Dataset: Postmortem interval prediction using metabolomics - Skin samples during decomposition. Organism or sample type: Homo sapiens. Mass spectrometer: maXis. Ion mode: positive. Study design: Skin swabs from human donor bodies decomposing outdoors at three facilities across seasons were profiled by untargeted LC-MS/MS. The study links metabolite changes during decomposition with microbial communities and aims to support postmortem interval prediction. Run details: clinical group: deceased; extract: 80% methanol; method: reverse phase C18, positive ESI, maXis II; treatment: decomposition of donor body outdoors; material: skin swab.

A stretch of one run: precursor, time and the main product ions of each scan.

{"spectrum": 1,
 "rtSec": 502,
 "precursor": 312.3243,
 "data": [[312.323, 999], [200.201, 46], [233.149, 36], [310.321, 34], [159.118, 33], [183.094, 31], [193.149, 31], [306.101, 29], [116.101, 28], [187.135, 27]]}

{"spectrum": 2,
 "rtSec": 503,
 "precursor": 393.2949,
 "data": [[393.295, 999], [149.023, 711], [167.033, 367], [150.026, 100], [113.131, 84], [279.159, 58]]}

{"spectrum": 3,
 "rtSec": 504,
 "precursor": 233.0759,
 "data": [[131.091, 999]]}

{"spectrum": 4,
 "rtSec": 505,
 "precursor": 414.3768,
 "data": [[395.365, 999], [412.366, 536], [161.134, 478], [396.366, 468], [177.125, 439], [159.121, 421], [173.131, 393], [171.107, 294], [395.318, 281], [111.124, 265]]}

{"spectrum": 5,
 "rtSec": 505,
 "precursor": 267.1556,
 "data": [[267.155, 999], [249.150, 110], [109.103, 90], [175.109, 85], [97.068, 84], [213.069, 82], [265.255, 57], [149.135, 54]]}

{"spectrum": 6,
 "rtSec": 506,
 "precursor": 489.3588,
 "data": [[489.354, 999], [233.114, 192], [235.134, 130], [487.371, 113], [303.225, 90], [487.321, 75], [456.307, 68], [209.112, 56], [295.222, 50], [99.042, 37]]}

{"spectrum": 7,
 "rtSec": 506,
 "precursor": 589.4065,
 "data": [[589.406, 999], [333.166, 114], [587.405, 81], [399.322, 43], [433.328, 43], [427.366, 42], [149.068, 39], [305.177, 39], [297.228, 39], [265.108, 38]]}

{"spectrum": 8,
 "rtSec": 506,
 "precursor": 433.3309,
 "data": [[415.303, 999], [431.354, 967], [431.315, 892], [193.199, 730], [137.119, 655], [156.106, 645], [415.370, 634], [430.378, 602], [191.187, 580], [431.225, 516]]}

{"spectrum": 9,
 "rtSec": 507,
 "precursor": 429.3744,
 "data": [[427.349, 999], [411.372, 501], [177.123, 211], [147.122, 207], [175.114, 162], [412.321, 161], [189.118, 157], [97.064, 147], [410.298, 143], [171.136, 140]]}

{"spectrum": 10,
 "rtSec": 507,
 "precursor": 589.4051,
 "data": [[589.408, 999], [333.169, 126], [587.385, 80], [587.420, 66], [335.185, 44], [405.345, 33], [235.084, 29], [282.135, 29], [393.356, 29], [163.101, 28]]}

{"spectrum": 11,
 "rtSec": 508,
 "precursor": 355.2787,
 "data": [[355.281, 999], [172.194, 173], [176.125, 136], [331.288, 127], [95.091, 119], [353.266, 107], [261.250, 101], [337.350, 97], [171.102, 93], [139.126, 88]]}

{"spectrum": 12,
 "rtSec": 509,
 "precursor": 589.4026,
 "data": [[589.399, 999], [333.167, 195], [333.152, 192], [587.357, 156], [587.387, 141], [587.424, 141], [334.142, 109], [586.456, 95], [405.352, 85], [545.405, 84]]}

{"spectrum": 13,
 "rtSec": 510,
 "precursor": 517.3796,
 "data": [[261.143, 999], [517.380, 753], [262.147, 110], [261.090, 58], [515.360, 52]]}

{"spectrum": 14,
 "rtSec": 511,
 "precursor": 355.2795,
 "data": [[355.279, 999], [353.301, 146], [153.139, 123], [193.179, 81], [353.204, 81], [336.306, 65], [335.281, 64], [297.167, 54], [353.267, 54], [254.123, 46]]}

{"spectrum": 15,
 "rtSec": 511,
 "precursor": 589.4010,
 "data": [[589.405, 999], [587.393, 170], [411.372, 120], [409.292, 104], [209.119, 90], [333.167, 84], [162.129, 76], [221.157, 75], [586.477, 72], [177.057, 70]]}

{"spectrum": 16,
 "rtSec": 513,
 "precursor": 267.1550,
 "data": [[267.157, 999], [249.141, 265], [158.810, 106], [198.093, 106], [113.063, 105]]}

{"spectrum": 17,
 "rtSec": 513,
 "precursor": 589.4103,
 "data": [[589.410, 999], [587.425, 117], [587.382, 85], [587.161, 50], [333.285, 47], [458.324, 43], [168.111, 41], [549.425, 41], [232.108, 39], [217.074, 37]]}

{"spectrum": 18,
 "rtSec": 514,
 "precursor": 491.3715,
 "data": [[491.367, 999], [489.382, 298], [489.355, 249], [489.324, 219], [451.329, 195], [469.385, 123], [451.359, 119], [453.364, 116], [209.123, 108], [183.107, 104]]}

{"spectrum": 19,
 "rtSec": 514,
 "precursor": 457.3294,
 "data": [[437.391, 999], [455.398, 855], [454.400, 842], [436.368, 731], [455.273, 555], [391.327, 496], [305.286, 483], [201.091, 444], [249.069, 437], [427.364, 411]]}

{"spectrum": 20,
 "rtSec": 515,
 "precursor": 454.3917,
 "data": [[454.396, 999], [436.374, 774], [437.311, 245], [406.362, 198], [163.145, 157], [197.147, 150], [437.384, 138], [175.145, 129], [452.346, 129], [179.103, 122]]}

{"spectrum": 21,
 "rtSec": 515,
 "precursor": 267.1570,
 "data": [[267.154, 999], [173.087, 174], [221.148, 131], [249.153, 114], [187.147, 102], [223.120, 100], [231.161, 100]]}

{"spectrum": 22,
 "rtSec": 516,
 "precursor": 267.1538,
 "data": [[267.151, 999], [249.105, 117], [265.019, 101], [209.117, 96], [249.140, 88], [231.133, 67], [251.173, 61]]}

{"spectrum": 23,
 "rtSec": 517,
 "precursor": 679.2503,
 "data": [[365.134, 999], [337.105, 351], [366.137, 246], [675.450, 121], [338.107, 114], [677.479, 112], [677.444, 90], [676.488, 85], [337.057, 83], [297.212, 58]]}

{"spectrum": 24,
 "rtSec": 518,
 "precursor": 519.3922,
 "data": [[519.394, 999], [517.347, 289], [517.379, 207], [517.418, 148], [319.204, 141], [135.107, 89], [194.124, 86], [211.173, 86], [99.044, 82], [241.167, 82]]}

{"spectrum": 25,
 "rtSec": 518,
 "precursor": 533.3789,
 "data": [[533.374, 999], [531.354, 360], [531.405, 355], [531.304, 212], [261.144, 183], [183.218, 131], [120.090, 130], [491.245, 130], [349.236, 111], [135.034, 108]]}

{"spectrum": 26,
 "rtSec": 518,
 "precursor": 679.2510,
 "data": [[365.132, 999], [337.099, 747], [366.144, 395], [677.461, 160], [338.095, 125], [676.497, 66], [675.475, 58], [148.121, 53], [675.391, 53], [365.969, 51]]}

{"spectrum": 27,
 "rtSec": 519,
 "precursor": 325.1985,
 "data": [[325.198, 999], [193.047, 285], [323.181, 208], [229.237, 180], [151.113, 158], [282.173, 74]]}

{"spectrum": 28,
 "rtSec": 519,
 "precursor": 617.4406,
 "data": [[615.437, 999], [615.381, 389], [361.184, 339], [319.227, 280], [195.102, 261], [335.186, 249], [601.435, 235], [429.368, 230], [338.247, 211], [412.376, 211]]}

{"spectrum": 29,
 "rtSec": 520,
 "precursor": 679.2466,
 "data": [[365.134, 999], [337.106, 471], [366.143, 242], [677.436, 110], [338.116, 95], [677.473, 78], [676.494, 63], [337.029, 57], [677.534, 43], [189.169, 42]]}

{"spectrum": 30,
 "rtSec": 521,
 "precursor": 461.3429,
 "data": [[461.345, 999], [303.225, 239], [231.141, 188], [97.062, 185], [459.354, 185], [223.062, 182], [283.117, 173], [129.135, 161], [219.114, 158], [107.078, 155]]}

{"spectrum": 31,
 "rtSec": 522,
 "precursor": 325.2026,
 "data": [[325.199, 999], [197.132, 118], [109.104, 116], [278.148, 91], [292.322, 84], [307.170, 82], [187.143, 77], [181.158, 67], [289.206, 65], [323.257, 60]]}

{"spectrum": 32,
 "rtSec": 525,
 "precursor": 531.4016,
 "data": [[531.399, 999], [275.155, 910], [276.165, 128], [276.137, 99], [261.149, 97], [529.377, 82], [513.321, 80], [99.126, 65], [225.192, 61], [243.182, 58]]}

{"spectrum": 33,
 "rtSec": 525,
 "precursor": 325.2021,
 "data": [[93.067, 999], [207.012, 913], [261.226, 913], [323.165, 792], [307.183, 740]]}

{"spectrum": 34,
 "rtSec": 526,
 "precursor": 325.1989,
 "data": [[325.202, 999], [288.170, 259], [175.145, 255], [205.118, 242], [245.088, 238], [323.278, 188], [309.163, 184], [323.163, 180], [247.240, 171], [290.216, 125]]}

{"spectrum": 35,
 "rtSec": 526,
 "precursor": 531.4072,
 "data": [[275.152, 999], [383.323, 273], [193.118, 248], [177.127, 238], [239.096, 235], [202.158, 222], [233.109, 219], [277.157, 194], [529.356, 191], [333.284, 166]]}

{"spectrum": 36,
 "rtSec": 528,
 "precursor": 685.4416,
 "data": [[685.438, 999], [683.523, 166], [683.484, 141], [175.133, 87], [233.172, 87], [337.095, 62], [649.401, 58], [157.124, 57], [235.137, 56], [119.086, 52]]}

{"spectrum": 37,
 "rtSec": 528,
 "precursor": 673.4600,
 "data": [[673.456, 999], [671.447, 503], [671.478, 471], [671.524, 288], [417.225, 284], [670.517, 185], [418.233, 180], [398.222, 138], [371.246, 137], [295.167, 131]]}

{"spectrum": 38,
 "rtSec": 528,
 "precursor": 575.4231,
 "data": [[575.426, 999], [319.187, 734], [317.175, 475], [573.412, 365], [365.134, 221], [320.187, 170], [318.178, 146], [337.106, 115], [121.064, 78], [295.232, 76]]}

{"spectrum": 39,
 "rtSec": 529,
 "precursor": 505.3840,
 "data": [[505.385, 999], [503.382, 139], [213.170, 93], [216.156, 91], [155.077, 80], [481.369, 78], [235.141, 75], [467.280, 75], [161.100, 73], [171.105, 73]]}

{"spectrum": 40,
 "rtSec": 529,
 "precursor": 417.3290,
 "data": [[415.324, 999], [121.099, 932], [414.705, 876], [361.243, 696], [119.084, 651], [304.171, 606], [176.143, 595], [295.964, 595], [161.078, 505], [369.343, 505]]}

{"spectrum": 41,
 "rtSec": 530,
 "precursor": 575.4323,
 "data": [[573.417, 999], [319.188, 899], [337.131, 342], [320.196, 338], [193.106, 288], [261.111, 288], [259.195, 284], [318.172, 281], [558.478, 281], [317.161, 269]]}

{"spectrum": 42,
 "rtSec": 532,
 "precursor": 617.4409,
 "data": [[617.442, 999], [615.452, 175], [615.418, 132], [333.175, 114], [394.369, 64], [97.097, 63], [409.358, 57], [411.356, 57], [429.359, 56], [359.184, 56]]}

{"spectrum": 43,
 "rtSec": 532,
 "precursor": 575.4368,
 "data": [[573.408, 999], [317.162, 559], [261.111, 342], [572.423, 310], [337.114, 281], [338.013, 277], [319.166, 261], [573.320, 261], [195.093, 253], [262.114, 253]]}

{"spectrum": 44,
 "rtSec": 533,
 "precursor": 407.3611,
 "data": [[407.364, 999], [217.186, 436], [203.170, 264], [159.101, 231], [389.324, 218], [405.383, 215], [229.193, 199], [95.097, 192], [283.217, 189], [168.100, 176]]}

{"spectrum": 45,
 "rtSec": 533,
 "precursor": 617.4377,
 "data": [[617.440, 999], [615.427, 214], [331.160, 110], [411.359, 73], [155.084, 72], [305.130, 69], [412.343, 61], [333.133, 54], [133.087, 54], [171.110, 54]]}

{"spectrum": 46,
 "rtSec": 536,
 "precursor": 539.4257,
 "data": [[539.431, 999], [537.529, 185], [537.435, 169], [537.372, 152], [159.105, 107], [167.115, 104], [119.088, 103], [182.119, 101], [299.297, 101], [310.289, 98]]}

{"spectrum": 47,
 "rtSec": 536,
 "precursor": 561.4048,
 "data": [[561.410, 999], [559.384, 163], [559.334, 127], [559.485, 87], [197.109, 75], [125.077, 72], [235.162, 71], [558.420, 71], [131.082, 70], [380.352, 68]]}

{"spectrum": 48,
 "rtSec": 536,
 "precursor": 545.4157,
 "data": [[545.411, 999], [261.148, 759], [289.163, 92], [289.187, 86], [307.144, 76], [99.073, 73], [165.131, 67], [262.162, 66], [383.323, 65], [133.063, 60]]}

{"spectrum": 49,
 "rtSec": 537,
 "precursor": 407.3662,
 "data": [[203.180, 999], [217.197, 493], [204.182, 358], [191.181, 207], [255.209, 199], [95.088, 194], [161.134, 157], [201.154, 146], [405.385, 140], [121.105, 139]]}

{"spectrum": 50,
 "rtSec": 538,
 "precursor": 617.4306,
 "data": [[615.445, 999], [195.105, 571], [319.219, 458], [333.166, 458], [614.509, 428], [221.067, 404], [173.124, 392], [600.375, 392], [615.389, 380], [211.140, 375]]}

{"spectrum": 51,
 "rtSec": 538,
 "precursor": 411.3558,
 "data": [[409.349, 999], [157.090, 334], [135.125, 265], [180.188, 262], [315.268, 236], [231.168, 218], [311.105, 200], [109.097, 193], [233.193, 189], [384.345, 189]]}

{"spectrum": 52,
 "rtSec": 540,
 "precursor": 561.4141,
 "data": [[561.411, 999], [559.389, 49], [260.233, 46], [559.452, 43], [276.132, 34], [278.161, 32], [558.452, 32], [96.094, 31], [124.076, 30], [558.395, 30]]}

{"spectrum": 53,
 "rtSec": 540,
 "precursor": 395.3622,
 "data": [[395.367, 999], [145.102, 168], [393.356, 162], [227.186, 160], [393.313, 157], [159.106, 124], [199.147, 124], [273.254, 102], [221.207, 90], [377.230, 84]]}

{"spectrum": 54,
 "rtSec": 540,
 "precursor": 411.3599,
 "data": [[409.361, 999], [311.260, 466], [135.115, 436], [211.151, 428], [146.097, 391], [375.230, 383], [119.078, 376], [219.207, 353], [266.123, 353], [367.851, 353]]}

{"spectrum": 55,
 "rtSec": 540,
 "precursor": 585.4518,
 "data": [[411.366, 999], [583.459, 372], [583.415, 200], [412.351, 156], [137.087, 131], [311.205, 121], [81.070, 117], [247.135, 110], [287.288, 110], [286.977, 107]]}

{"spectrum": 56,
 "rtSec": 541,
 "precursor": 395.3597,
 "data": [[81.075, 999], [151.096, 977], [161.135, 877], [289.292, 844], [255.207, 833], [194.092, 811], [283.236, 811], [337.086, 811], [159.118, 755], [393.306, 755]]}

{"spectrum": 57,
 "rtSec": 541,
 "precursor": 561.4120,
 "data": [[561.413, 999], [559.401, 221], [289.229, 191], [338.060, 166], [559.360, 164], [396.276, 151], [357.198, 147], [276.148, 142], [265.147, 121], [559.465, 121]]}

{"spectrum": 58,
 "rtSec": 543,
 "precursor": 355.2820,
 "data": [[355.279, 999], [353.256, 95], [220.069, 82], [338.341, 76], [163.047, 57], [353.339, 40]]}

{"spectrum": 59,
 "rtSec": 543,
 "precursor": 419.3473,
 "data": [[419.342, 999], [153.055, 919], [417.269, 417], [191.016, 353], [293.222, 245], [165.126, 225], [417.362, 225], [200.108, 221], [284.221, 213], [213.121, 209]]}

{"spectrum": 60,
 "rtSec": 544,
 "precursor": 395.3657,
 "data": [[395.365, 999], [255.215, 152], [159.115, 140], [241.203, 103], [227.181, 95], [213.164, 89], [221.231, 85], [81.067, 84], [289.287, 83], [233.224, 82]]}

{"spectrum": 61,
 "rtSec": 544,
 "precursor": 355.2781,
 "data": [[355.275, 999], [299.105, 80], [155.108, 79], [319.150, 66]]}

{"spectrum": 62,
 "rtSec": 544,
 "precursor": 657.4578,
 "data": [[401.231, 999], [411.355, 549], [655.465, 324], [655.491, 283], [402.217, 220], [654.536, 192], [412.373, 103], [366.145, 94], [169.105, 91], [400.202, 88]]}

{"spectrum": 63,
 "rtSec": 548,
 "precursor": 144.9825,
 "data": [[121.965, 999], [144.980, 620], [86.058, 195], [121.946, 135], [121.908, 132], [131.971, 125], [103.958, 99]]}

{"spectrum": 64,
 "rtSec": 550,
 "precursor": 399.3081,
 "data": [[399.309, 999], [299.162, 139], [397.426, 129], [382.285, 127], [313.255, 109], [315.309, 109], [125.096, 105], [397.376, 105], [384.326, 95], [217.191, 93]]}

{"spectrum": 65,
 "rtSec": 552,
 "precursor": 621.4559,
 "data": [[621.450, 999], [619.448, 979], [211.097, 524], [309.168, 344], [153.059, 295], [413.986, 279], [224.045, 250], [99.050, 242], [179.107, 229], [323.225, 229]]}

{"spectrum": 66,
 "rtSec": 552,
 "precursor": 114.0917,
 "data": [[114.092, 999], [114.064, 219], [114.356, 153], [113.989, 63], [114.242, 55]]}

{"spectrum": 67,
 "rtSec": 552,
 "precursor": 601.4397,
 "data": [[411.361, 999], [601.438, 772], [317.175, 666], [412.365, 420], [319.187, 311], [318.171, 193], [413.367, 172], [599.474, 171], [281.237, 117], [365.109, 108]]}

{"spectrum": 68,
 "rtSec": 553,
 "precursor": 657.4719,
 "data": [[401.228, 999], [657.471, 953], [655.506, 267], [403.235, 209], [402.214, 166], [411.358, 134], [655.453, 92], [654.534, 84], [403.184, 83], [303.232, 77]]}

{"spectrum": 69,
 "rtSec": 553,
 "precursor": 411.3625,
 "data": [[409.376, 999], [411.366, 835], [95.088, 231], [409.304, 218], [393.368, 215], [241.127, 212], [107.084, 209], [253.201, 190], [201.168, 187], [393.321, 168]]}

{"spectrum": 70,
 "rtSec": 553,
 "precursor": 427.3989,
 "data": [[427.395, 999], [425.374, 455], [219.168, 406], [175.146, 381], [410.396, 363], [203.178, 298], [217.203, 286], [207.180, 280], [219.201, 243], [95.086, 230]]}

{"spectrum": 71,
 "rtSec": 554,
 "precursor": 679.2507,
 "data": [[365.134, 999], [337.103, 635], [366.142, 255], [338.112, 92], [677.468, 73], [677.515, 66], [677.418, 65], [676.562, 47], [379.252, 45], [676.520, 45]]}

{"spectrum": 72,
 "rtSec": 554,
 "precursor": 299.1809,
 "data": [[299.177, 999], [253.162, 253], [193.157, 235], [123.110, 194], [233.223, 190], [235.879, 185], [95.005, 176], [212.162, 163]]}

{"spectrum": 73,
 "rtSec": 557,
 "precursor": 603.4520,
 "data": [[319.190, 999], [601.440, 826], [413.345, 544], [365.137, 406], [317.176, 230], [319.151, 227], [366.128, 171], [397.358, 165], [356.339, 162], [227.190, 149]]}

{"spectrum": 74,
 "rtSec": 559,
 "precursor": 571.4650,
 "data": [[411.361, 999], [412.363, 349], [261.146, 74], [413.377, 74], [383.329, 45]]}

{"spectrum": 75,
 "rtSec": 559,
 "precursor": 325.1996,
 "data": [[325.197, 999], [251.111, 118], [284.289, 116], [323.187, 63], [261.896, 61], [323.108, 49]]}

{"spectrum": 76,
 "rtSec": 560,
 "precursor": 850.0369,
 "data": [[807.991, 999], [846.638, 952], [847.624, 752], [847.575, 400], [233.166, 315], [563.967, 281], [283.270, 265], [163.118, 259], [845.638, 237], [809.016, 231]]}

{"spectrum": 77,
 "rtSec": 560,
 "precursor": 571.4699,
 "data": [[411.364, 999], [412.365, 240], [261.148, 102], [568.457, 91], [159.110, 81], [569.475, 69], [393.351, 65], [107.084, 61], [412.283, 61], [170.097, 53]]}

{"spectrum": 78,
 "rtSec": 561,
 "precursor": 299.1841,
 "data": [[299.183, 999], [280.219, 212], [170.115, 185], [280.069, 185], [163.083, 178], [184.108, 157]]}

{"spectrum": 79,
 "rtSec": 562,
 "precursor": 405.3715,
 "data": [[405.374, 999], [337.101, 366], [209.141, 204], [217.184, 171], [153.086, 162], [163.076, 153], [225.150, 147], [293.212, 132], [335.310, 132], [203.159, 120]]}

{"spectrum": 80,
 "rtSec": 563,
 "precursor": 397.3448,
 "data": [[397.341, 999], [395.365, 343], [159.115, 161], [175.109, 140], [205.194, 131], [88.074, 124], [161.138, 110], [133.095, 89], [395.185, 88], [97.108, 85]]}

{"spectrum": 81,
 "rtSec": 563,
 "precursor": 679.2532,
 "data": [[365.133, 999], [337.106, 369], [677.525, 174], [366.137, 122], [338.101, 67], [365.017, 46], [677.606, 44], [663.477, 41]]}

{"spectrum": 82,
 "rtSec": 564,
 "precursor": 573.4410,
 "data": [[573.434, 999], [337.102, 376], [411.359, 335], [183.107, 332], [261.107, 253], [368.342, 250], [365.135, 236], [317.213, 233], [365.114, 233], [259.247, 198]]}

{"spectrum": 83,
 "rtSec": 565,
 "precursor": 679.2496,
 "data": [[365.134, 999], [337.105, 537], [677.535, 285], [366.139, 258], [338.111, 87], [283.260, 70], [284.273, 55], [367.133, 50], [677.377, 42], [399.310, 41]]}

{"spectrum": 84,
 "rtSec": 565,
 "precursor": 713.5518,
 "data": [[713.542, 999], [175.132, 163], [711.563, 147], [710.590, 133], [233.173, 132], [711.521, 119], [710.556, 115], [108.089, 113], [710.488, 95], [709.571, 88]]}

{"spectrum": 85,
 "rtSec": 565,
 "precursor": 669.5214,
 "data": [[669.525, 999], [667.517, 164], [667.553, 128], [365.125, 117], [365.083, 98], [469.340, 80], [666.545, 77], [227.208, 66], [631.414, 64], [412.405, 63]]}

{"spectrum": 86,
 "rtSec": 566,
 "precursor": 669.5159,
 "data": [[667.555, 999], [666.561, 489], [365.141, 484], [667.491, 474], [323.247, 443], [343.196, 367], [337.108, 352], [411.342, 347], [238.174, 341], [239.164, 341]]}

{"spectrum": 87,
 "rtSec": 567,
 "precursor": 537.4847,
 "data": [[537.484, 999], [282.284, 80], [259.129, 74], [137.086, 69], [323.254, 63], [181.130, 63], [420.260, 55], [215.155, 53], [171.148, 49], [427.129, 49]]}

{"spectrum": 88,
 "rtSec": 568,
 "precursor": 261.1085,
 "data": [[245.221, 999], [97.097, 852]]}

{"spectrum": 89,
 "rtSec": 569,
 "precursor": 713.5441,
 "data": [[711.544, 999], [710.558, 828], [117.092, 658], [679.443, 477], [233.169, 462], [563.390, 452], [621.403, 432], [231.169, 427], [425.307, 427], [275.227, 392]]}

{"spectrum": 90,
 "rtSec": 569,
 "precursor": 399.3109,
 "data": [[397.352, 999], [213.191, 526], [107.048, 484], [165.166, 389], [355.183, 389], [375.206, 368], [199.067, 337], [338.088, 305], [343.185, 126]]}

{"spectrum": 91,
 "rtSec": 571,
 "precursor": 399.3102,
 "data": [[397.285, 999], [397.356, 713], [179.108, 468], [281.170, 370], [249.139, 272], [397.321, 259], [146.101, 203], [292.276, 182], [321.808, 182], [313.232, 91]]}

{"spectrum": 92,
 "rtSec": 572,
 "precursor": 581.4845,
 "data": [[299.258, 999], [263.236, 588], [281.239, 411], [579.440, 378], [578.489, 258], [267.152, 252], [300.253, 252], [245.230, 246], [96.087, 213], [565.487, 213]]}

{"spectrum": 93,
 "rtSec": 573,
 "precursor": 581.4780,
 "data": [[581.473, 999], [299.159, 119], [267.151, 112], [281.247, 92], [299.253, 83], [185.154, 81], [337.094, 77], [282.254, 74], [564.462, 72], [183.083, 66]]}

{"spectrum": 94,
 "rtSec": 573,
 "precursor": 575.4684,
 "data": [[575.463, 999], [337.098, 261], [319.229, 240], [227.198, 181], [227.171, 111], [261.115, 108], [262.101, 108], [559.503, 105], [261.149, 100], [223.035, 95]]}

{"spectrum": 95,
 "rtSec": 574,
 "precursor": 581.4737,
 "data": [[581.473, 999], [411.362, 113], [395.364, 75], [281.248, 56], [297.246, 51], [412.364, 50], [299.257, 47], [579.457, 43], [231.116, 37], [300.260, 36]]}

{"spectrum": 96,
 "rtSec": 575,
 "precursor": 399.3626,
 "data": [[399.362, 999], [109.065, 215], [97.068, 212], [397.279, 161], [381.358, 123], [177.126, 120], [275.247, 112], [397.225, 112], [109.096, 104], [397.351, 101]]}

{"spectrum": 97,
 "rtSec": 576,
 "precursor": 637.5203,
 "data": [[637.525, 999], [635.520, 531], [634.492, 269], [337.102, 259], [355.268, 145], [635.440, 139], [297.202, 112], [201.031, 100], [97.063, 93], [227.197, 93]]}

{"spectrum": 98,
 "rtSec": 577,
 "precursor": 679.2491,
 "data": [[365.134, 999], [337.103, 447], [366.134, 217], [338.109, 99], [677.525, 53], [283.253, 52], [365.057, 40]]}

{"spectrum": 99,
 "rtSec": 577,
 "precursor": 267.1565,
 "data": [[267.154, 999], [249.136, 125], [209.152, 104], [224.169, 81], [188.155, 63], [124.058, 52]]}

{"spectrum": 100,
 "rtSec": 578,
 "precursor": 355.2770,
 "data": [[355.275, 999], [353.171, 87], [217.195, 77], [353.273, 70], [219.058, 69], [239.991, 54], [311.230, 54]]}
